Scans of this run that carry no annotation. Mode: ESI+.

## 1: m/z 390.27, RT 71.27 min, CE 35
picco 373.0562 int. 60; picco 371.9760 int. 21; picco 369.3874 int. 7; picco 367.7542 int. 6; picco 359.2968 int. 28; picco 355.1721 int. 36;
picco 354.0916 int. 5; picco 347.2328 int. 6; picco 344.7801 int. 8; picco 341.2208 int. 100; picco 332.3483 int. 5; picco 330.2602 int. 6;
picco 327.0799 int. 8; picco 304.1214 int. 5; picco 299.9795 int. 11; picco 299.1119 int. 18; picco 278.8683 int. 7; picco 161.9341 int. 5

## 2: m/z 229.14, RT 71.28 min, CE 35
picco 210.9064 int. 100; picco 194.1266 int. 7; picco 183.0038 int. 28; picco 164.8297 int. 5

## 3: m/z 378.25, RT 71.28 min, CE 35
picco 370.0651 int. 12; picco 361.1183 int. 39; picco 360.1946 int. 100; picco 348.1795 int. 8; picco 347.0534 int. 12; picco 342.3971 int. 24;
picco 340.8350 int. 9; picco 333.9547 int. 11; picco 329.3823 int. 21; picco 325.0285 int. 13; picco 289.1339 int. 37; picco 288.1034 int. 73;
picco 281.0543 int. 12; picco 272.9420 int. 11; picco 236.1207 int. 13; picco 199.1342 int. 11; picco 145.0979 int. 11; picco 141.0971 int. 12

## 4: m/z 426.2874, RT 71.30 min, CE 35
picco 409.2483 int. 19; picco 408.2588 int. 100; picco 390.2565 int. 16; picco 385.2140 int. 8; picco 381.3417 int. 7; picco 380.4472 int. 24;
picco 367.2026 int. 7; picco 366.1544 int. 10; picco 365.1721 int. 7; picco 364.4211 int. 10; picco 348.2012 int. 13; picco 336.1449 int. 17;
picco 334.3814 int. 11; picco 332.2365 int. 20; picco 296.2699 int. 13; picco 280.9811 int. 9; picco 267.2762 int. 6; picco 139.8358 int. 10

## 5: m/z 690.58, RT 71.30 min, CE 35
picco 689.0101 int. 35; picco 673.3201 int. 55; picco 672.2195 int. 100; picco 630.0463 int. 24; picco 621.6065 int. 16; picco 604.1718 int. 48;
picco 582.1017 int. 10; picco 513.5670 int. 11

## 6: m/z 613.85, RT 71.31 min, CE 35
picco 596.2747 int. 100; picco 594.6682 int. 33; picco 585.7513 int. 49; picco 568.3524 int. 29; picco 567.1382 int. 75; picco 559.9151 int. 21;
picco 554.0092 int. 29; picco 493.1196 int. 82; picco 451.2281 int. 28; picco 443.9409 int. 29; picco 439.6655 int. 31; picco 420.3254 int. 31;
picco 398.2726 int. 33; picco 393.1278 int. 21; picco 337.1977 int. 30; picco 316.2456 int. 48; picco 268.7576 int. 44; picco 242.1137 int. 32

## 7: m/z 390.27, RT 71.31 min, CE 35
picco 380.7582 int. 12; picco 373.0885 int. 23; picco 372.1526 int. 11; picco 359.1179 int. 14; picco 355.2071 int. 45; picco 349.2354 int. 9;
picco 341.2611 int. 100; picco 326.1689 int. 6; picco 308.2548 int. 5; picco 300.0901 int. 8; picco 197.1301 int. 4

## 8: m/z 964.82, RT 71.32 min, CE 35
picco 824.0970 int. 22; picco 766.0984 int. 54; picco 706.1894 int. 13; picco 410.8593 int. 100

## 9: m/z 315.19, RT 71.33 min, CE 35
picco 297.3277 int. 26; picco 287.2495 int. 4; picco 279.0476 int. 8; picco 269.1910 int. 36; picco 187.1154 int. 23; picco 146.9634 int. 100

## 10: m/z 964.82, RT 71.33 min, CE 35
picco 947.3592 int. 23; picco 945.3575 int. 24; picco 929.4379 int. 20; picco 578.4069 int. 66; picco 522.7197 int. 100; picco 343.2087 int. 14

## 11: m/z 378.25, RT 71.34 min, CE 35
picco 369.3875 int. 8; picco 368.7102 int. 12; picco 360.8687 int. 29; picco 360.1733 int. 100; picco 356.7438 int. 7; picco 350.3675 int. 6;
picco 343.3802 int. 14; picco 336.1758 int. 11; picco 333.1041 int. 10; picco 332.0773 int. 7; picco 318.0448 int. 8; picco 316.6621 int. 7;
picco 277.9574 int. 6; picco 263.0459 int. 8; picco 238.1184 int. 6; picco 198.2187 int. 6; picco 164.9741 int. 5; picco 144.8667 int. 7

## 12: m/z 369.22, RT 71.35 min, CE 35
picco 351.2672 int. 100; picco 335.2448 int. 9; picco 333.3024 int. 33; picco 327.0234 int. 28; picco 323.3021 int. 16; picco 309.1783 int. 19;
picco 295.3049 int. 14; picco 281.1627 int. 59; picco 269.2776 int. 13; picco 267.2035 int. 15; picco 265.2227 int. 11; picco 252.8962 int. 13;
picco 239.1655 int. 14; picco 224.8118 int. 20; picco 221.0104 int. 15; picco 211.1819 int. 15; picco 207.2220 int. 10; picco 193.0995 int. 11

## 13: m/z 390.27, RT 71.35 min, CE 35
picco 373.1367 int. 18; picco 372.1069 int. 31; picco 358.9955 int. 19; picco 355.1607 int. 20; picco 349.2178 int. 6; picco 345.3443 int. 12;
picco 344.4254 int. 4; picco 341.3033 int. 100; picco 334.3592 int. 5; picco 300.2020 int. 8; picco 287.2913 int. 4; picco 285.3580 int. 5;
picco 273.1315 int. 6; picco 221.1586 int. 6; picco 123.0686 int. 4

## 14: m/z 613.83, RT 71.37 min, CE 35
picco 603.6172 int. 13; picco 596.1279 int. 49; picco 595.2148 int. 100; picco 559.6033 int. 26; picco 553.4235 int. 25; picco 542.0375 int. 14;
picco 524.6094 int. 26; picco 521.8942 int. 22; picco 516.3646 int. 24; picco 506.2921 int. 15; picco 493.9089 int. 29; picco 480.4639 int. 40;
picco 452.3711 int. 41; picco 442.3928 int. 25; picco 433.0267 int. 24; picco 394.3563 int. 26; picco 319.3213 int. 17; picco 281.1434 int. 43

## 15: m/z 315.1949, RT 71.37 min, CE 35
picco 297.1476 int. 27; picco 269.2348 int. 36; picco 227.1724 int. 4; picco 187.0996 int. 27; picco 173.0372 int. 4; picco 146.9759 int. 100

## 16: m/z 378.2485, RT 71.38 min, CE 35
picco 361.2583 int. 47; picco 360.3134 int. 100; picco 347.1882 int. 18; picco 343.2049 int. 44; picco 330.2324 int. 22; picco 308.8374 int. 13;
picco 308.1012 int. 16; picco 288.0718 int. 41; picco 273.2265 int. 22; picco 258.0477 int. 24; picco 233.1813 int. 22; picco 207.7833 int. 14;
picco 198.1439 int. 17; picco 178.8828 int. 25; picco 161.0866 int. 13; picco 154.8291 int. 13; picco 133.0931 int. 16; picco 131.0983 int. 17

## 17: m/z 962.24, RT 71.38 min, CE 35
picco 947.2735 int. 40; picco 944.6287 int. 100; picco 926.4060 int. 26; picco 908.0353 int. 57; picco 799.7409 int. 14; picco 690.6941 int. 24;
picco 549.2303 int. 37; picco 387.9985 int. 21

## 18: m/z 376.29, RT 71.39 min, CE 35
picco 367.2498 int. 18; picco 359.1212 int. 27; picco 358.2935 int. 100; picco 348.0505 int. 16; picco 340.8094 int. 64; picco 327.0632 int. 15;
picco 321.8834 int. 14; picco 309.1675 int. 19; picco 273.2800 int. 18; picco 257.0741 int. 23; picco 231.2675 int. 11; picco 225.0715 int. 14;
picco 219.0325 int. 20; picco 201.2317 int. 15; picco 192.8781 int. 14; picco 165.1562 int. 25; picco 155.1815 int. 19; picco 141.0796 int. 13

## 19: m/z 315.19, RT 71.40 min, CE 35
picco 297.2320 int. 21; picco 279.2548 int. 9; picco 269.2545 int. 38; picco 187.1889 int. 30; picco 146.9977 int. 100

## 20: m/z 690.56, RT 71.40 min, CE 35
picco 672.8940 int. 59; picco 672.2436 int. 100; picco 655.1296 int. 41; picco 647.5484 int. 64; picco 646.3959 int. 27; picco 637.1888 int. 24;
picco 630.4684 int. 36; picco 618.6761 int. 34; picco 609.0883 int. 23; picco 595.2823 int. 29; picco 536.4466 int. 24; picco 528.1152 int. 22;
picco 525.4777 int. 20; picco 524.3210 int. 34; picco 494.0618 int. 59; picco 426.2455 int. 47; picco 392.3672 int. 26; picco 365.3538 int. 35

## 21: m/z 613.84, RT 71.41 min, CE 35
picco 581.7565 int. 47; picco 578.6371 int. 100; picco 577.4739 int. 45; picco 576.8466 int. 42; picco 559.2729 int. 17; picco 550.1406 int. 41;
picco 524.9942 int. 37; picco 507.4478 int. 39; picco 490.9564 int. 26; picco 488.4260 int. 22; picco 434.2264 int. 36; picco 407.1630 int. 17;
picco 392.2352 int. 20; picco 389.1941 int. 57; picco 375.0654 int. 25; picco 370.4570 int. 92; picco 365.1202 int. 25; picco 319.0990 int. 75

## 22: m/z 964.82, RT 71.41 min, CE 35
picco 906.6475 int. 29; picco 877.2353 int. 47; picco 875.1415 int. 100; picco 838.4552 int. 77; picco 784.1215 int. 61; picco 600.5308 int. 52;
picco 582.3147 int. 70

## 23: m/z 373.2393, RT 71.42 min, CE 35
picco 364.3414 int. 10; picco 355.2194 int. 100; picco 345.2258 int. 13; picco 337.2662 int. 16; picco 324.0760 int. 9; picco 306.3301 int. 12;
picco 285.8687 int. 18; picco 283.3201 int. 16; picco 281.1413 int. 9; picco 274.2971 int. 12; picco 241.0564 int. 24; picco 237.2457 int. 10;
picco 214.9337 int. 11; picco 211.0202 int. 10; picco 200.0689 int. 9; picco 190.9752 int. 16; picco 187.1686 int. 14; picco 131.0742 int. 10

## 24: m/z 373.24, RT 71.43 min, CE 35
picco 355.3015 int. 100; picco 337.1671 int. 18; picco 335.1583 int. 5; picco 327.1357 int. 9; picco 323.3775 int. 4; picco 319.2263 int. 10;
picco 305.3546 int. 4; picco 302.3580 int. 5; picco 299.1316 int. 10; picco 288.2239 int. 5; picco 285.2985 int. 7; picco 283.1350 int. 41;
picco 281.1911 int. 21; picco 211.1476 int. 6; picco 200.0627 int. 6

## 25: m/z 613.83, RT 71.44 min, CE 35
picco 595.0342 int. 100; picco 594.4102 int. 63; picco 583.6210 int. 25; picco 581.5204 int. 27; picco 578.6669 int. 35; picco 556.9625 int. 31;
picco 534.0070 int. 44; picco 522.8986 int. 50; picco 497.4041 int. 32; picco 493.1795 int. 34; picco 491.2734 int. 28; picco 454.4468 int. 23;
picco 443.4050 int. 31; picco 434.2921 int. 78; picco 380.9800 int. 51; picco 343.0972 int. 99; picco 325.3456 int. 29; picco 307.3793 int. 20

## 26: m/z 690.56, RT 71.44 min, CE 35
picco 676.7703 int. 12; picco 675.5045 int. 11; picco 673.2388 int. 21; picco 672.2982 int. 100; picco 661.1301 int. 7; picco 633.5296 int. 16;
picco 630.0281 int. 5; picco 611.6326 int. 23; picco 582.1149 int. 8; picco 572.1130 int. 28; picco 570.1352 int. 19; picco 542.4702 int. 6;
picco 514.5157 int. 12; picco 409.2665 int. 22; picco 398.4163 int. 24; picco 331.7977 int. 19; picco 245.0036 int. 22

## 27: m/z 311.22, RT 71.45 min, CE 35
picco 293.1991 int. 100; picco 275.1780 int. 18; picco 253.1202 int. 8; picco 251.2147 int. 4; picco 221.2758 int. 7; picco 185.1247 int. 5

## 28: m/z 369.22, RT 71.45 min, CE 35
picco 360.1543 int. 9; picco 352.0132 int. 9; picco 351.1469 int. 100; picco 335.3156 int. 9; picco 327.3467 int. 11; picco 323.2716 int. 20;
picco 309.1477 int. 30; picco 307.2617 int. 8; picco 295.0333 int. 30; picco 281.0931 int. 62; picco 267.1784 int. 30; picco 253.1053 int. 11;
picco 249.2021 int. 13; picco 239.0710 int. 10; picco 225.2147 int. 9; picco 207.2642 int. 9; picco 192.9687 int. 14; picco 178.9651 int. 11

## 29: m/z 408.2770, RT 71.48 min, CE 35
picco 391.2279 int. 49; picco 390.1329 int. 100; picco 372.3272 int. 16; picco 364.4153 int. 15; picco 361.8239 int. 17; picco 358.4221 int. 9;
picco 354.9119 int. 9; picco 349.7639 int. 7; picco 343.6523 int. 9; picco 341.3664 int. 13; picco 336.8875 int. 9; picco 327.9755 int. 8;
picco 323.3321 int. 24; picco 318.2666 int. 14; picco 269.3385 int. 10; picco 213.0018 int. 9; picco 209.9721 int. 8; picco 153.0284 int. 7

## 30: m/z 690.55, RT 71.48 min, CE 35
picco 672.4587 int. 68; picco 654.0621 int. 98; picco 648.6703 int. 15; picco 637.1542 int. 20; picco 627.1971 int. 17; picco 618.8293 int. 32;
picco 572.3276 int. 50; picco 560.9867 int. 21; picco 495.3192 int. 100; picco 490.4988 int. 21; picco 471.1748 int. 51; picco 446.5218 int. 28;
picco 407.0776 int. 15; picco 400.3964 int. 18; picco 397.2596 int. 20; picco 396.1614 int. 39; picco 317.0233 int. 32; picco 211.0848 int. 12

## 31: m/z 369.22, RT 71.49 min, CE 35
picco 351.3000 int. 100; picco 333.2862 int. 10; picco 327.2546 int. 9; picco 324.0574 int. 6; picco 323.0839 int. 19; picco 309.1833 int. 8;
picco 295.2291 int. 11; picco 281.2273 int. 40; picco 269.0919 int. 7; picco 267.1495 int. 18; picco 263.0887 int. 8; picco 253.2888 int. 13;
picco 239.0268 int. 10; picco 235.1649 int. 12; picco 211.0355 int. 10; picco 206.9987 int. 10; picco 193.1190 int. 12; picco 151.0167 int. 8

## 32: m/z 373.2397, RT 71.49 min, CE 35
picco 356.0853 int. 6; picco 355.2193 int. 100; picco 345.4047 int. 5; picco 340.2294 int. 5; picco 337.3719 int. 13; picco 315.1091 int. 6;
picco 313.2202 int. 6; picco 309.1600 int. 8; picco 307.2169 int. 5; picco 299.1353 int. 5; picco 283.0709 int. 17; picco 281.2554 int. 5;
picco 279.1412 int. 13; picco 265.2768 int. 8; picco 239.2175 int. 5; picco 225.0966 int. 4; picco 213.0790 int. 7; picco 187.1853 int. 11

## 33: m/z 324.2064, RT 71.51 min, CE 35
picco 268.1499 int. 100

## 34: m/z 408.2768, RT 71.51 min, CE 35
picco 391.2572 int. 24; picco 390.3146 int. 100; picco 375.8741 int. 6; picco 372.9356 int. 19; picco 372.1965 int. 13; picco 362.3913 int. 11;
picco 356.9988 int. 8; picco 354.0081 int. 5; picco 349.1928 int. 7; picco 346.2180 int. 11; picco 323.1664 int. 8; picco 321.1634 int. 5;
picco 317.7729 int. 14; picco 289.2112 int. 6; picco 283.1964 int. 6; picco 257.0267 int. 13; picco 242.2701 int. 5; picco 203.2255 int. 6

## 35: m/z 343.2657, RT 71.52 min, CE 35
picco 325.2607 int. 100; picco 307.2910 int. 6

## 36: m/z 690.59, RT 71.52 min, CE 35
picco 687.8036 int. 41; picco 673.1271 int. 100; picco 672.3085 int. 48; picco 654.1678 int. 78; picco 647.3669 int. 56; picco 627.2444 int. 31;
picco 621.0666 int. 58; picco 617.4572 int. 36; picco 604.9536 int. 46; picco 587.4637 int. 59; picco 559.3350 int. 49; picco 552.4451 int. 82;
picco 524.2880 int. 51; picco 519.7830 int. 55; picco 510.3333 int. 47; picco 422.2903 int. 72; picco 355.9589 int. 40; picco 306.8523 int. 35

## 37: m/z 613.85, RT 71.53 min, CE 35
picco 597.0629 int. 26; picco 596.4460 int. 34; picco 595.6935 int. 100; picco 594.7454 int. 48; picco 583.2415 int. 20; picco 569.1524 int. 86;
picco 553.0877 int. 25; picco 523.6597 int. 22; picco 521.2982 int. 26; picco 499.3219 int. 26; picco 460.4950 int. 28; picco 443.2277 int. 37;
picco 437.6609 int. 31; picco 433.2140 int. 21; picco 430.9651 int. 87; picco 407.2183 int. 40; picco 405.4492 int. 19; picco 369.9395 int. 19

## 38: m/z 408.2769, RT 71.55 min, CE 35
picco 391.0752 int. 6; picco 390.2571 int. 100; picco 378.0622 int. 6; picco 373.1089 int. 18; picco 371.9723 int. 7; picco 371.3081 int. 5;
picco 364.4180 int. 5; picco 362.3148 int. 23; picco 355.4167 int. 18; picco 322.8665 int. 8; picco 319.3302 int. 7; picco 294.2685 int. 8;
picco 228.0644 int. 6

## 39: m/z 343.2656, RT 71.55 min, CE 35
picco 325.2708 int. 100; picco 307.1721 int. 6

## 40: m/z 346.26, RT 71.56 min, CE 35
picco 329.0529 int. 23; picco 328.1578 int. 100; picco 314.9755 int. 17; picco 310.7182 int. 28; picco 297.1296 int. 12; picco 293.2409 int. 42;
picco 275.2516 int. 40; picco 261.1478 int. 7; picco 251.3099 int. 16; picco 241.2093 int. 30; picco 235.2465 int. 51; picco 223.1539 int. 14;
picco 197.2187 int. 13; picco 193.0129 int. 12; picco 185.1674 int. 9; picco 183.1024 int. 7; picco 169.1030 int. 9; picco 150.9954 int. 6

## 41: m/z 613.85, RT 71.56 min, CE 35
picco 597.8250 int. 45; picco 597.0825 int. 35; picco 596.1453 int. 100; picco 595.3831 int. 16; picco 553.5549 int. 17; picco 536.6353 int. 14;
picco 535.5236 int. 10; picco 532.7398 int. 34; picco 524.9214 int. 16; picco 520.4849 int. 14; picco 462.9728 int. 12; picco 425.1756 int. 28;
picco 416.0778 int. 11; picco 409.1411 int. 13; picco 408.3811 int. 55; picco 396.3113 int. 13; picco 383.4356 int. 12; picco 379.6735 int. 40

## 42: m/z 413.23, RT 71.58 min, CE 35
picco 395.2066 int. 100; picco 377.4138 int. 16; picco 353.3546 int. 8; picco 339.2359 int. 8; picco 327.3207 int. 7; picco 325.1302 int. 14;
picco 313.2375 int. 8; picco 311.3169 int. 7; picco 299.1847 int. 6; picco 297.0669 int. 7; picco 291.3442 int. 8; picco 283.1299 int. 11;
picco 269.2110 int. 19; picco 263.3217 int. 7; picco 255.2395 int. 9; picco 241.1874 int. 5; picco 240.1099 int. 6; picco 213.0580 int. 8

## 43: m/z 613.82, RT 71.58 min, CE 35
picco 596.3124 int. 51; picco 595.2474 int. 100; picco 586.3469 int. 22; picco 585.6298 int. 24; picco 583.4769 int. 34; picco 578.1208 int. 29;
picco 574.3503 int. 34; picco 570.1547 int. 42; picco 557.3115 int. 34; picco 553.3884 int. 46; picco 493.0496 int. 31; picco 490.8292 int. 33;
picco 443.1006 int. 85; picco 415.5079 int. 28; picco 386.3309 int. 63; picco 354.9103 int. 24; picco 254.2944 int. 20; picco 190.2402 int. 28

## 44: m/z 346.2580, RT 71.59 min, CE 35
picco 328.9478 int. 32; picco 328.1482 int. 100; picco 318.3160 int. 23; picco 311.3536 int. 15; picco 297.1221 int. 26; picco 279.1205 int. 22;
picco 275.2812 int. 58; picco 269.0422 int. 14; picco 267.0705 int. 17; picco 257.2654 int. 19; picco 256.1684 int. 18; picco 253.1795 int. 15;
picco 251.1537 int. 17; picco 237.2793 int. 17; picco 223.2125 int. 15; picco 185.8817 int. 16; picco 167.1108 int. 21; picco 165.0448 int. 22

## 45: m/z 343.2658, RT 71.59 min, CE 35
picco 325.2362 int. 100

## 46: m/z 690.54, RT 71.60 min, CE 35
picco 672.4681 int. 71; picco 662.4816 int. 27; picco 654.1031 int. 20; picco 644.7919 int. 30; picco 630.3565 int. 91; picco 591.3035 int. 36;
picco 539.4642 int. 48; picco 471.3094 int. 100; picco 432.1815 int. 35; picco 263.9093 int. 13; picco 216.9334 int. 17

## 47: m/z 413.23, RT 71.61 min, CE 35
picco 395.2760 int. 100; picco 377.3617 int. 18; picco 367.2898 int. 7; picco 353.4020 int. 9; picco 341.2233 int. 10; picco 339.1664 int. 12;
picco 325.3071 int. 13; picco 319.3317 int. 7; picco 312.7733 int. 15; picco 311.2188 int. 10; picco 301.2067 int. 11; picco 299.2472 int. 8;
picco 291.1426 int. 8; picco 285.1871 int. 9; picco 283.1307 int. 8; picco 269.2005 int. 22; picco 265.2692 int. 9; picco 255.1766 int. 12

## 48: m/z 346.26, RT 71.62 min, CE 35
picco 337.1636 int. 11; picco 332.2099 int. 12; picco 329.1803 int. 40; picco 328.1989 int. 100; picco 314.7048 int. 13; picco 311.1814 int. 19;
picco 310.0545 int. 12; picco 296.8512 int. 12; picco 293.3681 int. 67; picco 275.1091 int. 49; picco 251.3042 int. 31; picco 241.2705 int. 21;
picco 235.2929 int. 14; picco 227.2836 int. 20; picco 223.2349 int. 23; picco 219.2609 int. 18; picco 187.1901 int. 19; picco 183.0405 int. 14

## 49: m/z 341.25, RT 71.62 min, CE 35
picco 323.2172 int. 100; picco 245.1613 int. 4

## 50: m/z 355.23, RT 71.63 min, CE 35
picco 337.2478 int. 100; picco 313.7658 int. 18

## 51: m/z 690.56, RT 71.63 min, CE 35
picco 673.1592 int. 70; picco 672.4145 int. 72; picco 668.3073 int. 33; picco 656.2112 int. 28; picco 654.5350 int. 40; picco 648.8082 int. 47;
picco 617.2975 int. 23; picco 616.0212 int. 30; picco 594.0009 int. 100; picco 589.4888 int. 20; picco 576.5674 int. 30; picco 537.2559 int. 64;
picco 509.3586 int. 19; picco 483.8512 int. 24; picco 417.3600 int. 33; picco 381.0710 int. 39; picco 365.7502 int. 46; picco 241.0551 int. 19

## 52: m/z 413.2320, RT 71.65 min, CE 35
picco 395.2867 int. 100; picco 377.3323 int. 18; picco 367.2050 int. 7; picco 341.2689 int. 10; picco 327.2470 int. 14; picco 325.3176 int. 9;
picco 322.9633 int. 10; picco 312.7928 int. 7; picco 311.2059 int. 13; picco 299.1163 int. 14; picco 297.1983 int. 12; picco 285.1967 int. 6;
picco 283.1160 int. 8; picco 269.2885 int. 16; picco 265.1040 int. 8; picco 251.2608 int. 6; picco 241.1076 int. 8; picco 240.2755 int. 6

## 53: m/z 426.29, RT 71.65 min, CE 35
picco 408.3098 int. 100; picco 407.4807 int. 19; picco 401.8078 int. 19; picco 397.2086 int. 11; picco 390.2412 int. 14; picco 385.1839 int. 22;
picco 383.2946 int. 8; picco 379.9843 int. 29; picco 374.8048 int. 31; picco 357.2115 int. 9; picco 344.3815 int. 20; picco 332.3000 int. 20;
picco 302.3472 int. 7; picco 253.2045 int. 11; picco 237.2648 int. 11; picco 181.0015 int. 9; picco 144.8315 int. 13; picco 127.8830 int. 7

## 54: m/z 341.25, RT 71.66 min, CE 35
picco 323.3124 int. 100; picco 266.0595 int. 4

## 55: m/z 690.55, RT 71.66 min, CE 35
picco 681.3188 int. 68; picco 672.3147 int. 100; picco 670.0408 int. 14; picco 667.0995 int. 31; picco 652.4652 int. 14; picco 630.3300 int. 28;
picco 600.2944 int. 75; picco 570.2696 int. 24; picco 529.2181 int. 15; picco 527.4454 int. 57; picco 525.0853 int. 57; picco 509.7693 int. 25;
picco 486.2748 int. 14; picco 454.6948 int. 19; picco 443.3409 int. 24; picco 429.2954 int. 11; picco 415.8453 int. 19; picco 380.1355 int. 27

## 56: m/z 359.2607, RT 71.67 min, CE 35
picco 350.6583 int. 5; picco 341.2740 int. 100; picco 323.3155 int. 6; picco 277.1830 int. 5; picco 269.1648 int. 8; picco 265.1878 int. 4;
picco 251.2339 int. 13

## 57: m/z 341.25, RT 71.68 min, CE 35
picco 323.2430 int. 100

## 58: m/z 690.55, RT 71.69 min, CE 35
picco 673.3416 int. 65; picco 672.5696 int. 100; picco 650.2656 int. 50; picco 645.0121 int. 26; picco 644.3837 int. 23; picco 636.9515 int. 27;
picco 626.1068 int. 75; picco 619.9605 int. 38; picco 618.2936 int. 75; picco 615.4083 int. 26; picco 582.9374 int. 20; picco 528.2562 int. 57;
picco 441.2957 int. 18; picco 410.3820 int. 12; picco 379.1973 int. 26; picco 369.3090 int. 19; picco 267.2146 int. 26; picco 251.0486 int. 25

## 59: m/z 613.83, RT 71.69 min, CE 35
picco 605.3444 int. 42; picco 596.2061 int. 20; picco 595.4409 int. 100; picco 586.4537 int. 10; picco 584.4325 int. 31; picco 577.2484 int. 19;
picco 555.2768 int. 12; picco 551.6179 int. 8; picco 539.2073 int. 12; picco 497.2588 int. 9; picco 478.3208 int. 10; picco 470.1445 int. 7;
picco 432.1868 int. 25; picco 425.3749 int. 8; picco 388.9371 int. 7; picco 367.4107 int. 23; picco 340.8935 int. 8; picco 215.9659 int. 8

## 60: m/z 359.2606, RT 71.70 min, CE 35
picco 341.3124 int. 100; picco 323.3413 int. 7; picco 291.1393 int. 5; picco 276.9847 int. 6; picco 265.1459 int. 9; picco 251.1648 int. 14

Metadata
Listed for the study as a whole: food metagenome, blank sample
Mass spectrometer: LTQ-FT (Thermo Fisher Scientific)
This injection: organism: food metagenome; food: Honey
Data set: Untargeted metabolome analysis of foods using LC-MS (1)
